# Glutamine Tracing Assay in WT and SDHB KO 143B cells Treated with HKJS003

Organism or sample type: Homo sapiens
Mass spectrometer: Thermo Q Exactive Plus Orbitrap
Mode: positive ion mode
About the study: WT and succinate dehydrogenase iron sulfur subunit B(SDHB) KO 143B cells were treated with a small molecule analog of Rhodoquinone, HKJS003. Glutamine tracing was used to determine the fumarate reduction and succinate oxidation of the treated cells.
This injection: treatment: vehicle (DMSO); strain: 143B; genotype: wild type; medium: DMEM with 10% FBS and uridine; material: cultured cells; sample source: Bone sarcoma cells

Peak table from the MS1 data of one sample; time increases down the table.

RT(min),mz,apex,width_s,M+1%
4.71,405.199,3.7e4,14,-
4.74,175.087,1.6e5,16,-
4.74,152.022,1.2e5,13,-
4.74,130.155,7.7e4,29,-
4.74,155.093,7.7e4,19,-
4.74,151.035,5.3e4,58,-
4.74,248.237,4.7e4,156,-
4.74,177.075,4.0e4,7,-
4.74,86.072,3.8e4,14,-
4.76,137.046,3.5e5,20,-
4.76,119.086,6.9e4,47,-
4.78,325.154,2.0e5,11,-
4.78,121.077,9.6e4,16,-
4.78,263.082,4.7e4,27,-
4.81,215.139,2.4e5,19,-
4.81,551.632,6.8e4,17,-
4.81,297.243,5.2e4,166,-
4.81,289.274,5.0e4,65,-
4.81,100.040,4.8e4,153,-
4.81,483.409,4.2e4,23,-
4.81,121.040,4.0e4,9,-
4.83,120.076,3.4e5,6,-
4.83,120.074,1.6e5,11,-
4.83,221.149,1.1e5,16,-
4.83,375.099,1.0e5,27,-
4.83,259.069,9.2e4,11,-
4.83,275.075,7.6e4,16,-
4.83,658.510,7.6e4,24,-
4.83,420.332,7.1e4,199,-
4.83,227.164,6.7e4,53,-
4.83,164.120,6.7e4,77,-
4.83,286.238,6.6e4,153,-
4.83,377.326,6.6e4,10,-
4.83,131.082,6.4e4,37,-
4.83,377.229,6.3e4,13,-
4.83,192.102,5.6e4,29,-
4.83,702.537,5.3e4,105,-
4.83,163.076,5.1e4,36,-
4.83,96.056,5.0e4,73,-
4.83,161.096,4.7e4,30,-
4.83,280.163,4.6e4,16,-
4.83,205.086,4.2e4,53,-
4.83,228.196,3.7e4,36,-
4.86,222.116,1.8e5,16,-
4.86,760.585,1.7e5,14,-
4.86,148.076,1.6e5,9,-
4.86,196.111,1.5e5,13,-
4.86,120.096,9.8e4,10,-
4.86,172.076,9.5e4,11,-
4.86,166.063,7.4e4,21,-
4.86,371.163,7.3e4,75,-
4.86,166.058,7.1e4,7,-
4.86,87.056,6.6e4,166,-
4.86,313.176,6.3e4,56,-
4.86,226.082,5.9e4,10,-
4.86,163.133,5.4e4,125,-
4.86,166.117,5.2e4,11,-
4.86,306.055,5.2e4,14,-
4.86,198.149,4.9e4,50,-
4.86,84.056,4.9e4,175,-
4.86,326.146,4.5e4,13,-
4.86,135.067,4.2e4,9,-
4.88,178.087,2.2e5,13,-
4.88,89.055,2.1e5,11,-
4.88,105.070,1.2e5,13,-
4.88,105.045,1.1e5,81,-
4.88,102.047,1.1e5,13,-
4.88,409.067,1.1e5,13,-
4.88,146.118,1.0e5,24,-
4.88,328.139,1.0e5,13,-
4.88,132.081,9.7e4,23,-
4.88,119.073,9.1e4,11,-
4.88,261.121,8.6e4,20,-
4.88,170.129,6.6e4,39,-
4.88,158.158,6.5e4,10,-
4.88,164.144,5.9e4,98,-
4.88,221.074,5.9e4,32,-
4.88,149.082,5.4e4,62,-
4.88,198.017,5.2e4,33,-
4.88,175.108,4.5e4,16,-
4.90,194.085,1.7e5,17,-
4.90,77.039,1.4e5,10,-
4.90,244.064,1.3e5,16,-
4.90,387.085,1.2e5,9,-
4.90,161.108,1.2e5,11,-
4.90,150.063,1.2e5,11,-
4.90,298.115,1.2e5,16,-
4.90,304.059,9.5e4,11,-
4.90,270.109,9.1e4,23,-
4.90,552.164,7.9e4,6,-
4.90,170.093,7.5e4,37,-
4.90,93.070,7.1e4,13,-
4.90,404.218,6.7e4,9,-
4.90,83.086,6.1e4,186,-
4.90,269.247,5.9e4,26,-
4.90,185.117,5.7e4,182,-
4.90,204.087,5.5e4,43,-
4.90,787.604,4.8e4,13,-
4.90,213.094,4.8e4,24,-
4.90,108.057,4.7e4,53,-
4.90,331.165,4.2e4,7,-
4.90,134.071,4.1e4,39,-
4.93,188.068,3.2e5,13,-
4.93,226.024,1.1e5,23,-
4.93,227.139,8.0e4,17,-
4.93,478.147,7.2e4,10,-
4.93,187.108,7.1e4,21,-
4.93,316.285,7.1e4,9,-
4.93,275.103,6.2e4,9,-
4.93,518.214,5.9e4,7,-
4.93,476.102,5.4e4,14,-
4.93,225.173,5.3e4,19,-
4.93,150.103,5.2e4,169,-
4.93,159.100,4.1e4,20,-
4.95,120.078,3.6e5,4,-
4.95,267.059,2.0e5,10,-
4.95,88.113,1.5e5,69,-
4.95,397.111,1.2e5,14,-
4.95,255.145,9.3e4,23,-
4.95,192.175,8.6e4,55,-
4.95,350.121,8.5e4,17,-
4.95,746.605,8.4e4,16,-
4.95,144.066,8.0e4,40,-
4.95,449.010,7.8e4,9,-
4.95,276.144,7.7e4,17,-
4.95,318.300,7.3e4,16,-
4.95,180.102,6.6e4,26,-
4.95,208.064,6.0e4,16,-
4.95,212.106,5.7e4,17,-
4.95,612.183,5.6e4,42,-
4.97,454.120,1.7e5,16,-
4.97,166.073,1.3e5,9,-
4.97,150.091,8.3e4,111,-
4.97,74.095,7.7e4,30,-
4.97,212.085,5.8e4,13,-
4.97,185.129,5.2e4,43,-
4.97,234.185,4.9e4,95,-
4.97,172.146,4.6e4,43,-
4.97,240.143,4.2e4,11,-
4.97,163.123,3.6e4,16,-
5.00,165.102,4.3e4,26,-
5.00,200.165,4.3e4,23,-
5.00,155.107,3.8e4,19,-
5.02,294.155,1.8e5,27,-
5.02,316.137,7.9e4,14,-
5.02,167.118,4.5e4,30,-
5.05,229.155,2.4e5,17,-
5.05,421.138,5.8e4,10,-
5.05,377.229,5.1e4,23,-
5.07,129.103,3.3e5,16,-
5.07,130.164,8.9e4,32,-
5.07,205.017,4.5e4,22,-
5.07,148.087,3.9e4,19,-
5.07,168.102,3.1e4,7,-
5.09,250.043,7.3e4,14,-
5.09,189.073,6.5e4,7,-
5.09,522.598,5.3e4,27,-
5.09,118.082,5.3e4,10,-
5.09,702.536,4.3e4,10,-
5.09,140.069,3.8e4,7,-
5.09,377.326,3.5e4,13,-
5.09,204.087,3.2e4,12,-
5.12,141.051,6.3e4,19,-
5.12,405.200,4.9e4,20,-
5.12,149.096,3.8e4,10,-
5.14,117.139,2.0e5,12,-
5.14,200.176,1.0e5,14,-
5.14,94.046,4.7e4,16,-
5.14,222.112,4.5e4,13,-
5.14,171.157,3.5e4,13,-
5.14,169.977,3.5e4,19,-
5.14,206.118,3.4e4,9,-
5.14,188.111,2.8e4,6,-
5.17,128.954,3.5e5,13,-
5.17,190.032,3.3e4,9,-
5.19,137.046,3.3e5,16,-
5.19,139.040,1.1e5,14,-
5.19,74.095,5.3e4,9,-
5.19,215.158,3.6e4,24,-
5.21,140.037,1.1e5,14,-
5.21,144.928,1.1e5,13,-
5.21,456.185,7.7e4,9,-
5.21,198.007,7.2e4,255,-
5.21,383.217,3.9e4,9,-
5.21,101.060,3.6e4,17,-
5.21,266.054,3.4e4,12,-
5.21,708.511,3.4e4,17,-
5.24,250.080,1.6e5,14,-
5.24,251.077,1.2e5,17,-
5.24,192.090,9.9e4,16,-
5.24,229.095,6.9e4,16,-
5.24,74.095,6.9e4,13,-
5.24,203.103,5.9e4,24,-
5.24,139.075,3.5e4,16,-
5.24,119.072,3.1e4,9,-
5.24,161.022,2.8e4,9,-
5.26,159.028,6.8e4,17,-
5.26,455.189,4.5e4,9,-
5.26,115.095,4.0e4,14,-
5.26,688.200,3.9e4,9,-
5.26,120.069,3.9e4,13,-
5.26,168.150,3.8e4,9,-
5.26,102.055,3.7e4,19,-
5.29,192.102,3.9e4,16,-
5.29,201.160,3.0e4,10,-
5.31,210.114,3.4e5,17,-
5.31,146.980,2.4e5,291,-
5.31,231.074,1.2e5,13,-
5.31,253.056,1.1e5,19,-
5.31,216.059,8.4e4,10,-
5.31,130.155,7.5e4,29,-
5.31,388.342,6.6e4,98,-
5.31,134.071,4.1e4,6,-
5.31,468.390,4.1e4,10,-
5.31,135.081,3.9e4,10,-
5.33,148.097,2.6e5,14,-
5.33,174.055,6.0e4,9,-
5.33,198.124,4.3e4,26,-
5.33,186.076,4.2e4,13,-
5.33,122.081,3.7e4,19,-
5.36,136.076,3.1e5,17,-
5.36,156.077,1.3e5,49,-
5.36,107.967,1.3e5,17,-
5.36,146.060,1.3e5,14,-
5.36,163.087,6.7e4,14,-
5.36,253.156,5.7e4,14,-
5.36,122.060,3.2e4,20,-
5.38,203.082,2.6e5,16,-
5.38,132.095,1.5e5,30,-
5.38,760.585,1.1e5,21,40
5.38,132.112,1.1e5,13,-
5.38,132.091,1.0e5,10,-
5.38,271.072,7.6e4,33,-
5.38,120.045,7.2e4,14,-
5.38,175.087,7.2e4,21,-
5.38,357.147,6.6e4,149,-
5.38,348.175,5.5e4,17,-
5.38,343.094,4.9e4,6,-
5.38,105.074,4.6e4,34,-
5.38,514.313,4.5e4,11,-
5.38,188.111,3.8e4,6,-
5.41,134.106,2.9e5,14,-
5.41,89.055,2.3e5,6,-
5.41,154.084,2.1e5,10,-
5.41,236.124,1.2e5,33,-
5.41,210.079,1.1e5,17,-
5.41,132.086,1.1e5,14,-
5.41,177.063,9.7e4,17,-
5.41,326.192,9.0e4,19,-
5.41,319.116,8.5e4,16,-
5.41,341.098,8.2e4,24,-
5.41,335.106,6.6e4,19,-
5.41,329.142,5.8e4,17,-
5.41,248.237,5.1e4,39,-
5.41,100.040,5.0e4,26,-
5.41,261.043,4.4e4,11,-
5.41,264.125,3.9e4,10,-
5.41,200.201,3.8e4,37,-
5.43,144.102,2.7e5,21,-
5.43,183.113,9.7e4,21,-
5.43,416.261,6.6e4,11,-
5.43,272.070,4.8e4,27,-
5.43,159.100,4.2e4,30,-
5.43,536.373,4.1e4,11,-
5.43,182.093,3.5e4,27,-
5.45,168.077,3.7e5,19,-
5.45,132.106,3.4e5,13,-
5.45,86.094,1.4e5,20,-
5.45,86.099,1.3e5,13,-
5.45,786.600,8.8e4,14,-
5.45,129.139,8.1e4,42,-
5.45,127.123,6.5e4,52,-
5.45,148.994,6.1e4,19,-
5.45,150.128,5.9e4,42,-
5.45,245.150,5.1e4,16,-
5.45,241.216,4.2e4,32,-
5.45,201.087,4.1e4,11,-
5.48,248.104,8.3e4,13,-
5.48,102.067,5.2e4,188,-
5.48,112.095,4.4e4,29,-
5.48,197.154,4.3e4,34,-
5.48,198.017,3.8e4,9,-
5.48,217.093,3.7e4,16,-
5.48,126.077,3.6e4,17,-
5.48,277.151,3.6e4,13,-
5.50,76.076,1.7e5,14,-
5.50,174.127,1.1e5,27,-
5.50,158.081,8.0e4,23,-
5.50,164.082,3.6e4,10,-
5.53,208.098,2.8e5,19,-
5.53,241.080,1.8e5,19,-
5.53,74.099,9.2e4,11,-
5.53,163.073,7.4e4,19,-
5.53,149.082,6.1e4,47,-
5.53,198.113,4.6e4,14,-
5.53,365.207,4.1e4,20,-
5.53,156.113,3.7e4,26,-
5.55,121.081,2.9e5,14,-
5.55,177.090,1.8e5,20,-
5.55,179.100,6.7e4,17,-
5.57,219.098,3.5e5,17,-
5.57,154.087,1.6e5,20,-
5.57,167.087,1.5e5,17,-
5.57,162.076,1.3e5,16,-
5.57,105.045,1.2e5,24,-
5.57,135.060,1.0e5,16,-
5.57,169.097,9.5e4,26,-
5.57,212.054,5.4e4,13,-
5.57,166.065,5.3e4,10,-
5.57,185.117,4.9e4,10,-
5.57,108.057,4.9e4,13,-
5.57,141.051,3.9e4,9,-
5.60,271.166,2.9e5,16,-
5.60,270.073,2.8e5,19,-
5.60,268.104,2.6e5,6,-
5.60,247.087,2.1e5,17,-
5.60,198.087,1.3e5,17,-
5.60,290.086,1.1e5,19,-
5.60,247.093,8.2e4,16,-
5.60,239.106,7.7e4,16,-
5.60,119.086,6.7e4,27,-
5.60,165.086,6.6e4,9,-
5.60,132.056,6.5e4,26,-
5.60,163.133,5.6e4,69,-
5.60,179.087,4.9e4,7,-
5.60,377.229,4.6e4,14,-
5.60,140.118,4.4e4,39,-
5.60,102.111,4.0e4,13,-
5.60,150.055,4.0e4,10,-
5.60,218.140,3.5e4,10,-
5.62,152.057,1.9e5,10,-
5.62,141.114,1.6e5,157,-
5.62,225.111,1.5e5,16,-
5.62,205.120,7.2e4,13,-
5.62,191.129,6.3e4,60,-
5.62,145.050,5.8e4,14,-
5.62,202.119,5.6e4,11,-
5.62,229.119,5.3e4,11,-
5.62,89.108,5.3e4,39,-
5.62,383.218,4.0e4,19,-
5.62,536.166,3.7e4,13,-
5.64,118.081,1.2e5,16,-
5.64,357.203,1.2e5,16,-
5.64,174.014,8.8e4,13,-
5.64,163.098,7.1e4,76,-
5.64,208.133,5.4e4,30,-
5.64,167.154,5.3e4,27,-
5.64,144.175,5.0e4,17,-
5.64,219.080,4.7e4,9,-
5.64,202.108,4.6e4,13,-
5.67,85.029,2.3e5,19,-
5.67,190.107,1.7e5,47,-
5.67,135.067,1.0e5,20,-
5.67,132.112,9.8e4,11,-
5.67,200.049,6.2e4,11,-
5.67,178.159,5.7e4,130,-
5.67,179.092,3.4e4,13,-
5.67,181.108,3.4e4,11,-
5.69,180.028,1.9e5,14,-
5.69,194.085,1.8e5,39,-
5.69,294.061,8.2e4,11,-
5.69,139.040,7.0e4,14,-
5.69,97.065,6.5e4,47,-
5.69,123.092,5.4e4,208,-
5.69,200.165,5.1e4,19,-
5.69,110.097,5.0e4,11,-
5.72,222.116,1.9e5,36,-
5.72,204.113,1.6e5,13,-
5.72,300.121,8.8e4,14,-
5.72,269.088,8.3e4,17,-
5.72,126.055,6.3e4,56,-
5.72,143.118,6.1e4,85,-
5.72,614.484,5.8e4,40,-
5.72,160.097,5.7e4,27,-
5.72,150.103,5.5e4,17,-
5.72,221.075,5.4e4,20,-
5.72,237.185,5.2e4,24,-
5.72,113.060,5.0e4,10,-
5.72,319.140,4.9e4,7,-
5.74,307.044,2.1e5,14,-
5.74,79.042,1.5e5,23,-
5.74,106.087,1.2e5,11,-
5.74,280.139,9.6e4,20,-
5.74,370.234,9.1e4,11,-
5.74,127.073,8.6e4,20,-
5.74,139.988,8.4e4,91,-
5.74,140.037,8.0e4,16,-
5.74,115.076,7.6e4,11,-
5.74,103.087,7.2e4,147,-
5.74,286.238,6.5e4,54,-
5.74,174.113,5.6e4,89,-
5.74,213.094,5.5e4,34,-
5.74,152.118,5.1e4,47,-
5.74,198.124,4.4e4,13,-
5.76,80.050,3.3e5,20,-
5.76,122.072,2.4e5,144,-
5.76,236.073,9.5e4,30,-
5.76,368.425,7.9e4,39,-
5.76,400.244,6.8e4,19,-
5.76,102.067,6.4e4,7,-
